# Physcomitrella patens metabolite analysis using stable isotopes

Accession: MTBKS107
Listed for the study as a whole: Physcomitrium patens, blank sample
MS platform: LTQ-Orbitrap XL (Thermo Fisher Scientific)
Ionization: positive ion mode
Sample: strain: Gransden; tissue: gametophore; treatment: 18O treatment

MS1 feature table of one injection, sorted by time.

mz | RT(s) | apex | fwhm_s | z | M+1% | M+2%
276.253 | 900 | 2.0e4 | 14 | - | - | -
182.985 | 902 | 9.9e4 | 51 | - | - | -
286.074 | 902 | 7.7e4 | 11 | - | - | -
560.209 | 902 | 3.7e4 | 7 | - | - | -
846.287 | 902 | 2.8e4 | 9 | - | - | -
223.660 | 902 | 1.7e4 | 13 | - | - | -
361.260 | 903 | 4.7e4 | 10 | - | - | -
310.150 | 903 | 4.6e4 | 9 | - | - | -
167.013 | 903 | 2.7e4 | 20 | - | - | -
317.234 | 903 | 2.3e4 | 9 | - | - | -
312.154 | 903 | 1.7e4 | 7 | - | - | -
339.326 | 905 | 1.4e5 | 18 | - | - | -
197.735 | 905 | 2.6e4 | 14 | - | - | -
384.115 | 905 | 2.3e4 | 9 | - | - | -
339.293 | 907 | 1.2e5 | 16 | 1 | 23 | -
170.177 | 907 | 7.7e4 | 16 | 2 | 24 | -
170.190 | 907 | 6.0e4 | 16 | 2 | 21 | -
170.668 | 907 | 4.4e4 | 14 | - | - | -
339.360 | 907 | 4.0e4 | 19 | - | - | -
339.226 | 907 | 3.1e4 | 17 | - | - | -
578.428 | 907 | 1.8e4 | 21 | - | - | -
181.133 | 908 | 1.3e5 | 10 | 2 | 21 | -
339.280 | 908 | 7.5e4 | 18 | - | - | -
578.144 | 908 | 3.9e4 | 16 | - | - | -
339.392 | 908 | 3.2e4 | 19 | - | - | -
578.081 | 908 | 2.9e4 | 6 | - | - | -
578.130 | 908 | 2.7e4 | 11 | - | - | -
330.210 | 908 | 2.1e4 | 16 | - | - | -
339.163 | 908 | 1.7e4 | 13 | - | - | -
339.296 | 910 | 1.6e5 | 14 | 1 | 27 | -
266.223 | 910 | 9.0e4 | 13 | 1 | 23 | -
170.136 | 910 | 7.2e4 | 14 | 2 | 29 | -
170.185 | 910 | 6.8e4 | 14 | 2 | 22 | -
170.667 | 910 | 6.2e4 | 11 | - | - | -
170.131 | 910 | 5.3e4 | 9 | - | - | -
170.110 | 910 | 4.3e4 | 9 | - | - | -
154.123 | 910 | 4.1e4 | 14 | - | - | -
170.209 | 910 | 4.0e4 | 9 | - | - | -
339.258 | 910 | 3.5e4 | 10 | - | - | -
339.232 | 910 | 3.3e4 | 16 | - | - | -
